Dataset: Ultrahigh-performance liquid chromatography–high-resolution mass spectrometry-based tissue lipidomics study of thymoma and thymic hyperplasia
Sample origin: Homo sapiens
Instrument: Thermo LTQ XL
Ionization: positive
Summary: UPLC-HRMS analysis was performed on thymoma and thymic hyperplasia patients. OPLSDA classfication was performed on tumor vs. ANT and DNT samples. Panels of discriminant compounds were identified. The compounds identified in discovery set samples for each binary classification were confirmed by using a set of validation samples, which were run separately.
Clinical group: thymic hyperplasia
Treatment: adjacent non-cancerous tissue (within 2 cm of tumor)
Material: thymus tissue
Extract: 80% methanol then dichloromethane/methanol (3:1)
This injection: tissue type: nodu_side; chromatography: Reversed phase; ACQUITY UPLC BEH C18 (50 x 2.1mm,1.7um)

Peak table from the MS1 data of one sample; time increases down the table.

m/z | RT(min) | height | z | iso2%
752.676 | 10.12 | 7.9e3 | - | -
860.613 | 10.12 | 7.5e3 | - | -
753.587 | 10.13 | 2.6e4 | - | -
779.598 | 10.13 | 9.3e3 | - | -
339.333 | 10.13 | 9.0e3 | - | -
802.621 | 10.13 | 7.4e3 | - | -
768.573 | 10.15 | 1.1e4 | - | -
768.587 | 10.15 | 1.1e4 | - | -
966.189 | 10.15 | 7.9e3 | - | -
188.393 | 10.15 | 7.2e3 | - | -
550.555 | 10.16 | 8.7e4 | 1 | -
200.179 | 10.16 | 1.6e4 | - | -
338.333 | 10.16 | 1.1e4 | - | -
384.365 | 10.16 | 1.0e4 | - | -
800.710 | 10.16 | 9.9e3 | - | -
702.523 | 10.16 | 7.9e3 | - | -
752.583 | 10.18 | 8.4e4 | - | -
752.644 | 10.18 | 1.4e4 | - | -
752.482 | 10.18 | 1.3e4 | 1 | -
868.526 | 10.18 | 1.3e4 | 1 | -
838.660 | 10.18 | 1.2e4 | 1 | -
774.540 | 10.19 | 3.9e4 | 1 | -
761.607 | 10.19 | 1.5e4 | - | -
188.142 | 10.19 | 1.5e4 | - | -
752.455 | 10.19 | 1.1e4 | - | -
429.414 | 10.19 | 1.1e4 | - | -
753.477 | 10.19 | 7.9e3 | - | -
384.336 | 10.21 | 1.8e4 | - | -
752.656 | 10.21 | 1.4e4 | - | -
200.177 | 10.21 | 1.4e4 | - | -
781.581 | 10.21 | 1.1e4 | - | -
630.521 | 10.21 | 9.5e3 | - | -
198.310 | 10.23 | 2.2e4 | - | -
752.633 | 10.23 | 2.2e4 | 1 | -
790.579 | 10.23 | 1.0e4 | - | -
836.509 | 10.23 | 9.8e3 | - | -
682.488 | 10.23 | 8.7e3 | - | -
752.592 | 10.24 | 6.1e4 | 1 | -
752.524 | 10.24 | 4.7e4 | - | -
864.646 | 10.24 | 4.1e4 | 1 | 18
753.539 | 10.24 | 2.2e4 | - | -
702.570 | 10.24 | 1.4e4 | - | -
702.514 | 10.24 | 1.0e4 | - | -
838.601 | 10.24 | 1.0e4 | - | -
838.591 | 10.24 | 9.7e3 | - | -
746.639 | 10.24 | 9.0e3 | - | -
104.070 | 10.24 | 8.9e3 | - | -
760.561 | 10.24 | 8.1e3 | - | -
760.620 | 10.24 | 7.2e3 | - | -
732.554 | 10.26 | 3.9e4 | - | -
767.576 | 10.26 | 8.5e3 | - | -
799.640 | 10.27 | 1.2e4 | - | -
882.605 | 10.29 | 9.8e3 | - | -
839.573 | 10.29 | 8.0e3 | - | -
782.568 | 10.30 | 2.4e4 | - | -
781.606 | 10.30 | 1.4e4 | - | -
733.557 | 10.30 | 1.3e4 | - | -
428.336 | 10.30 | 1.2e4 | 1 | -
575.502 | 10.30 | 9.2e3 | - | -
629.514 | 10.30 | 7.8e3 | - | -
384.323 | 10.30 | 7.6e3 | - | -
768.572 | 10.32 | 1.2e4 | - | -
383.335 | 10.32 | 7.9e3 | - | -
385.339 | 10.32 | 7.5e3 | - | -
703.568 | 10.32 | 7.2e3 | - | -
998.833 | 10.33 | 1.1e4 | 1 | -
906.605 | 10.33 | 8.5e3 | - | -
633.465 | 10.33 | 8.4e3 | - | -
772.639 | 10.35 | 1.3e4 | - | -
633.477 | 10.35 | 1.1e4 | - | -
782.611 | 10.35 | 9.2e3 | - | -
610.518 | 10.36 | 1.5e4 | 1 | -
813.642 | 10.36 | 8.1e3 | - | -
610.503 | 10.36 | 7.7e3 | - | -
746.568 | 10.38 | 9.9e3 | - | -
632.473 | 10.40 | 8.7e4 | - | -
575.495 | 10.40 | 1.0e4 | - | -
734.548 | 10.40 | 8.4e3 | - | -
622.613 | 10.40 | 7.6e3 | - | -
611.569 | 10.40 | 7.5e3 | - | -
384.327 | 10.41 | 8.8e3 | - | -
384.371 | 10.41 | 7.5e3 | - | -
172.133 | 10.43 | 8.8e3 | - | -
610.581 | 10.43 | 8.7e3 | - | -
663.476 | 10.43 | 7.7e3 | - | -
774.623 | 10.44 | 2.2e4 | 1 | -
610.564 | 10.44 | 2.0e4 | 1 | -
804.588 | 10.47 | 1.8e4 | 1 | -
610.571 | 10.47 | 1.2e4 | - | -
429.393 | 10.47 | 9.8e3 | - | -
838.573 | 10.47 | 8.8e3 | - | -
384.356 | 10.49 | 2.3e4 | - | -
636.576 | 10.49 | 1.7e4 | - | -
251.144 | 10.49 | 1.3e4 | - | -
733.622 | 10.49 | 7.6e3 | - | -
841.592 | 10.49 | 7.3e3 | - | -
874.667 | 10.52 | 1.1e4 | - | -
338.328 | 10.52 | 9.7e3 | - | -
429.417 | 10.52 | 7.2e3 | - | -
704.560 | 10.54 | 2.1e4 | 1 | -
735.551 | 10.54 | 7.5e3 | - | -
384.334 | 10.55 | 1.6e4 | - | -
774.562 | 10.55 | 1.4e4 | 1 | -
385.343 | 10.55 | 7.4e3 | - | -
638.561 | 10.57 | 6.7e4 | - | -
115.123 | 10.58 | 9.2e3 | - | -
384.337 | 10.60 | 2.0e4 | - | -
636.534 | 10.60 | 1.2e4 | - | -
788.585 | 10.62 | 2.3e4 | - | -
429.388 | 10.62 | 1.3e4 | - | -
781.593 | 10.62 | 1.3e4 | - | -
790.580 | 10.62 | 9.6e3 | - | -
732.589 | 10.62 | 9.0e3 | 1 | -
824.650 | 10.63 | 1.0e4 | - | -
773.577 | 10.63 | 7.2e3 | - | -
611.608 | 10.65 | 7.4e3 | - | -
762.630 | 10.66 | 2.7e4 | - | -
789.648 | 10.66 | 1.1e4 | - | -
780.590 | 10.68 | 3.1e4 | - | -
200.183 | 10.68 | 1.6e4 | - | -
755.578 | 10.69 | 5.6e4 | 1 | -
789.580 | 10.69 | 1.2e4 | - | -
548.538 | 10.69 | 1.2e4 | - | -
762.520 | 10.69 | 1.0e4 | - | -
800.724 | 10.69 | 7.7e3 | - | -
198.304 | 10.71 | 2.1e4 | - | -
710.547 | 10.71 | 7.7e3 | - | -
763.578 | 10.72 | 2.4e4 | - | -
800.554 | 10.72 | 1.0e4 | - | -
788.699 | 10.72 | 9.0e3 | - | -
966.120 | 10.72 | 7.4e3 | - | -
784.583 | 10.74 | 2.4e4 | 1 | -
758.606 | 10.74 | 1.3e4 | - | -
190.653 | 10.74 | 1.2e4 | - | -
729.540 | 10.74 | 1.1e4 | - | -
759.674 | 10.74 | 1.1e4 | - | -
788.519 | 10.74 | 1.1e4 | - | -
753.585 | 10.74 | 1.0e4 | - | -
728.619 | 10.74 | 8.7e3 | - | -
730.584 | 10.74 | 8.3e3 | - | -
728.514 | 10.74 | 7.8e3 | - | -
762.645 | 10.77 | 3.8e4 | 1 | -
766.573 | 10.77 | 2.4e4 | 1 | -
788.536 | 10.77 | 2.3e4 | - | -
763.644 | 10.77 | 1.6e4 | - | -
200.180 | 10.77 | 1.6e4 | - | -
762.657 | 10.77 | 1.4e4 | 1 | -
762.686 | 10.77 | 1.1e4 | 1 | -
752.598 | 10.77 | 9.8e3 | - | -
729.601 | 10.77 | 7.4e3 | - | -
762.631 | 10.79 | 6.1e4 | 1 | -
762.575 | 10.79 | 5.1e4 | 1 | 10
728.584 | 10.79 | 2.4e4 | - | -
728.535 | 10.79 | 2.2e4 | 1 | -
762.548 | 10.79 | 2.0e4 | 1 | -
384.357 | 10.79 | 1.8e4 | - | -
804.573 | 10.79 | 1.1e4 | - | -
762.510 | 10.79 | 1.0e4 | - | -
826.630 | 10.80 | 8.1e3 | 1 | -
788.539 | 10.82 | 2.6e4 | - | -
762.690 | 10.82 | 1.1e4 | - | -
762.496 | 10.82 | 9.7e3 | - | -
822.598 | 10.83 | 1.2e4 | 1 | -
842.589 | 10.83 | 1.0e4 | - | -
781.620 | 10.83 | 7.2e3 | - | -
815.653 | 10.85 | 1.7e4 | - | -
762.553 | 10.85 | 1.4e4 | - | -
755.565 | 10.85 | 1.3e4 | - | -
338.331 | 10.85 | 1.2e4 | - | -
830.603 | 10.85 | 8.6e3 | - | -
636.570 | 10.85 | 8.3e3 | - | -
812.596 | 10.85 | 7.1e3 | - | -
788.660 | 10.88 | 5.0e4 | - | -
198.306 | 10.88 | 2.6e4 | - | -
792.625 | 10.88 | 2.2e4 | - | -
200.176 | 10.88 | 1.8e4 | - | -
788.793 | 10.88 | 9.6e3 | - | -
197.408 | 10.88 | 8.5e3 | - | -
788.546 | 10.89 | 4.1e4 | 1 | -
788.719 | 10.89 | 2.0e4 | 1 | -
788.506 | 10.89 | 1.8e4 | 1 | -
788.486 | 10.89 | 1.6e4 | - | -
800.695 | 10.89 | 9.1e3 | - | -
843.592 | 10.89 | 7.1e3 | - | -
788.596 | 10.91 | 8.9e4 | 1 | -
788.686 | 10.91 | 3.5e4 | 1 | -
788.562 | 10.91 | 3.5e4 | 1 | -
764.633 | 10.91 | 1.3e4 | - | -
760.617 | 10.91 | 7.3e3 | - | -
639.574 | 10.92 | 1.2e4 | - | -
593.569 | 10.94 | 2.7e4 | - | -
197.157 | 10.94 | 1.9e4 | - | -
797.607 | 10.94 | 1.8e4 | - | -
655.539 | 10.94 | 9.0e3 | - | -
1171.955 | 10.94 | 8.3e3 | 1 | -
788.649 | 10.97 | 8.6e4 | 1 | 13
789.649 | 10.97 | 4.6e4 | 1 | -
788.677 | 10.97 | 3.0e4 | 1 | -
788.703 | 10.97 | 2.0e4 | 1 | -
200.174 | 10.97 | 1.5e4 | - | -
826.570 | 10.97 | 1.4e4 | 1 | -
811.698 | 10.97 | 1.3e4 | - | -
789.529 | 10.97 | 8.3e3 | - | -
788.436 | 10.97 | 7.3e3 | 3 | -
816.637 | 10.98 | 6.4e4 | - | -
198.299 | 10.98 | 2.0e4 | - | -
788.710 | 10.98 | 1.5e4 | - | -
788.753 | 10.98 | 1.2e4 | - | -
833.649 | 10.98 | 7.7e3 | - | -
788.585 | 11.00 | 8.1e4 | 1 | 20
788.660 | 11.00 | 7.4e4 | 1 | 15
788.572 | 11.00 | 4.1e4 | 1 | 39
198.302 | 11.00 | 2.4e4 | - | -
618.581 | 11.00 | 1.3e4 | - | -
811.637 | 11.00 | 1.0e4 | - | -
811.709 | 11.00 | 9.6e3 | - | -
872.567 | 11.00 | 8.7e3 | - | -
592.566 | 11.01 | 4.6e4 | - | -
655.528 | 11.01 | 7.2e3 | - | -
429.373 | 11.03 | 1.0e4 | - | -
735.610 | 11.03 | 8.4e3 | - | -
619.584 | 11.05 | 7.5e3 | - | -
788.442 | 11.05 | 7.1e3 | - | -
788.730 | 11.06 | 1.6e4 | - | -
788.416 | 11.06 | 7.9e3 | - | -
104.070 | 11.06 | 7.6e3 | - | -
966.084 | 11.06 | 7.4e3 | - | -
798.635 | 11.08 | 3.3e4 | 1 | -
789.592 | 11.08 | 2.7e4 | - | -
198.302 | 11.08 | 1.9e4 | - | -
734.605 | 11.08 | 1.7e4 | - | -
789.678 | 11.08 | 1.1e4 | - | -
970.717 | 11.09 | 1.6e4 | 1 | -
429.366 | 11.09 | 8.5e3 | - | -
716.558 | 11.11 | 8.7e3 | 1 | -
132.102 | 11.14 | 8.8e4 | - | -
788.662 | 11.14 | 2.9e4 | - | -
664.587 | 11.16 | 3.4e4 | - | -
662.571 | 11.16 | 2.2e4 | - | -
788.668 | 11.16 | 1.5e4 | - | -
791.579 | 11.16 | 1.3e4 | - | -
200.178 | 11.16 | 1.2e4 | - | -
644.597 | 11.22 | 2.7e4 | 1 | -
817.639 | 11.23 | 1.1e4 | - | -
663.574 | 11.23 | 1.1e4 | - | -
890.660 | 11.23 | 8.4e3 | 1 | -
824.662 | 11.23 | 8.1e3 | 1 | -
429.415 | 11.25 | 1.0e4 | - | -
789.581 | 11.25 | 9.8e3 | - | -
788.592 | 11.27 | 2.6e4 | - | -
200.180 | 11.27 | 1.1e4 | - | -
384.336 | 11.31 | 2.1e4 | - | -
762.573 | 11.33 | 1.0e4 | 1 | -
789.543 | 11.33 | 9.7e3 | - | -
198.303 | 11.35 | 1.5e4 | - | -
722.570 | 11.43 | 1.6e4 | - | -
198.299 | 11.43 | 1.4e4 | - | -
840.646 | 11.47 | 4.4e4 | 1 | -
788.561 | 11.47 | 1.4e4 | - | -
338.331 | 11.47 | 1.1e4 | - | -
384.364 | 11.47 | 1.1e4 | - | -
200.182 | 11.47 | 1.0e4 | - | -
723.575 | 11.47 | 7.6e3 | - | -
756.581 | 11.49 | 2.2e4 | - | -
750.602 | 11.49 | 1.2e4 | - | -
720.553 | 11.51 | 1.3e4 | 1 | -
788.595 | 11.54 | 2.2e4 | 1 | -
429.419 | 11.54 | 1.0e4 | - | -
789.582 | 11.54 | 8.9e3 | - | -
200.179 | 11.56 | 1.0e4 | - | -
429.393 | 11.56 | 9.4e3 | - | -
384.336 | 11.57 | 2.0e4 | - | -
766.574 | 11.59 | 1.6e4 | - | -
788.542 | 11.59 | 1.5e4 | - | -
823.602 | 11.62 | 1.3e4 | 1 | -
716.559 | 11.67 | 2.8e4 | 1 | -
198.305 | 11.67 | 1.4e4 | - | -
384.370 | 11.67 | 7.4e3 | - | -
822.598 | 11.68 | 2.2e4 | - | -
776.615 | 11.68 | 1.2e4 | - | -
429.351 | 11.68 | 7.2e3 | - | -
756.633 | 11.70 | 1.1e4 | 1 | -
606.522 | 11.70 | 9.2e3 | - | -
752.577 | 11.70 | 7.6e3 | - | -
746.544 | 11.72 | 1.7e4 | 1 | -
746.534 | 11.72 | 1.6e4 | - | -
200.176 | 11.72 | 1.1e4 | - | -
598.576 | 11.73 | 1.3e4 | - | -
790.643 | 11.73 | 1.0e4 | - | -
789.678 | 11.73 | 7.5e3 | - | -
830.520 | 11.73 | 7.2e3 | - | -
198.302 | 11.75 | 1.6e4 | - | -
774.588 | 11.75 | 9.2e3 | - | -
200.178 | 11.76 | 1.0e4 | - | -
746.607 | 11.78 | 1.6e4 | - | -
198.305 | 11.80 | 1.3e4 | - | -
747.541 | 11.80 | 7.6e3 | - | -
768.690 | 11.81 | 1.4e4 | - | -
605.516 | 11.81 | 1.4e4 | - | -
605.535 | 11.81 | 7.1e3 | - | -
572.441 | 11.83 | 9.9e3 | - | -
662.571 | 11.84 | 2.0e4 | 1 | -
808.664 | 11.84 | 8.8e3 | 1 | -
429.392 | 11.84 | 8.4e3 | - | -
198.307 | 11.86 | 1.4e4 | - | -
605.524 | 11.86 | 1.2e4 | - | -
200.172 | 11.91 | 8.9e3 | - | -
746.621 | 11.91 | 7.4e3 | - | -
624.555 | 11.93 | 1.1e4 | 1 | -
338.332 | 11.93 | 7.8e3 | - | -
332.331 | 11.97 | 1.0e4 | - | -
825.653 | 11.99 | 1.0e4 | 1 | -
200.177 | 12.01 | 8.4e3 | - | -
132.102 | 12.04 | 8.9e4 | - | -
761.652 | 12.09 | 2.3e4 | 1 | -
824.651 | 12.09 | 1.9e4 | - | -
198.302 | 12.09 | 1.1e4 | - | -
429.419 | 12.09 | 1.0e4 | - | -
844.605 | 12.11 | 4.4e4 | - | -
200.173 | 12.12 | 7.5e3 | - | -
866.662 | 12.14 | 1.7e4 | - | -
845.608 | 12.16 | 1.8e4 | - | -
800.671 | 12.17 | 3.6e4 | 1 | -
746.603 | 12.17 | 3.1e4 | - | -
848.651 | 12.19 | 1.4e4 | 1 | 13
111.091 | 12.21 | 2.6e4 | - | -
115.123 | 12.21 | 2.0e4 | - | -
867.665 | 12.22 | 9.8e3 | - | -
151.035 | 12.22 | 9.4e3 | - | -
798.600 | 12.22 | 7.4e3 | 1 | -
813.683 | 12.24 | 3.0e4 | 1 | -
831.694 | 12.26 | 3.1e4 | - | -
198.307 | 12.27 | 1.0e4 | - | -
338.330 | 12.27 | 9.7e3 | - | -
818.590 | 12.29 | 6.0e4 | - | -
773.624 | 12.31 | 2.4e4 | 1 | -
200.175 | 12.32 | 7.2e3 | - | -
819.592 | 12.34 | 2.7e4 | 1 | -
198.305 | 12.34 | 1.1e4 | - | -
762.220 | 12.34 | 7.1e3 | 1 | -
772.621 | 12.36 | 7.1e4 | - | -
832.696 | 12.36 | 1.6e4 | - | -
384.335 | 12.36 | 1.5e4 | 1 | -
776.615 | 12.36 | 1.2e4 | - | -
384.337 | 12.39 | 1.6e4 | 1 | -
429.392 | 12.39 | 1.2e4 | 1 | -
198.307 | 12.41 | 1.1e4 | - | -
822.635 | 12.41 | 7.5e3 | - | -
802.630 | 12.44 | 2.1e4 | - | -
803.634 | 12.54 | 1.0e4 | - | -
586.540 | 12.69 | 4.9e4 | 1 | 5
614.571 | 12.69 | 1.8e4 | - | -
591.495 | 12.69 | 1.2e4 | 1 | -
850.667 | 12.73 | 3.5e4 | 1 | -
338.332 | 12.73 | 7.8e3 | - | -
607.469 | 12.73 | 7.7e3 | - | -
800.671 | 12.74 | 4.4e4 | 1 | -
829.678 | 12.74 | 2.1e4 | 1 | -
790.579 | 12.74 | 7.2e3 | - | -
167.013 | 12.76 | 8.6e4 | - | -
615.574 | 12.76 | 7.4e3 | - | -
429.378 | 12.76 | 7.4e3 | - | -
429.396 | 12.81 | 1.8e4 | - | -
384.336 | 12.81 | 1.5e4 | - | -
429.393 | 12.81 | 1.3e4 | - | -
690.602 | 12.83 | 2.8e4 | 1 | 11
750.627 | 12.83 | 1.9e4 | - | -
667.526 | 12.86 | 7.4e3 | 1 | -
774.637 | 12.88 | 7.0e4 | - | -
782.605 | 12.88 | 3.3e4 | - | -
688.586 | 12.88 | 7.2e3 | - | -
125.986 | 12.89 | 3.1e4 | - | -
617.511 | 12.91 | 8.9e4 | 1 | -
633.485 | 12.91 | 5.0e4 | - | -
824.651 | 12.96 | 2.7e4 | 1 | 18
198.307 | 12.96 | 1.1e4 | - | -
801.656 | 12.98 | 7.6e3 | - | -
775.639 | 12.99 | 3.1e4 | 1 | -
783.608 | 12.99 | 1.5e4 | - | -
200.175 | 12.99 | 8.1e3 | - | -
634.488 | 13.01 | 1.5e4 | - | -
338.334 | 13.03 | 8.1e3 | - | -
806.606 | 13.08 | 6.1e4 | 1 | 10
429.416 | 13.08 | 1.4e4 | - | -
200.176 | 13.08 | 7.6e3 | - | -
659.500 | 13.09 | 2.0e4 | 1 | -
876.683 | 13.11 | 3.1e4 | - | -
643.526 | 13.11 | 2.0e4 | 1 | -
552.570 | 13.11 | 8.2e3 | 1 | -
384.335 | 13.13 | 1.9e4 | - | -
338.331 | 13.13 | 1.1e4 | - | -
877.686 | 13.16 | 1.8e4 | 1 | -
704.558 | 13.16 | 9.7e3 | 1 | -
782.594 | 13.25 | 1.3e4 | - | -
1134.787 | 13.25 | 9.3e3 | 1 | 28
273.254 | 13.35 | 1.3e4 | - | -
623.644 | 13.38 | 2.2e4 | 1 | -
184.073 | 13.38 | 1.2e4 | - | -
103.123 | 13.40 | 2.9e4 | - | -
304.300 | 13.41 | 2.3e4 | - | -
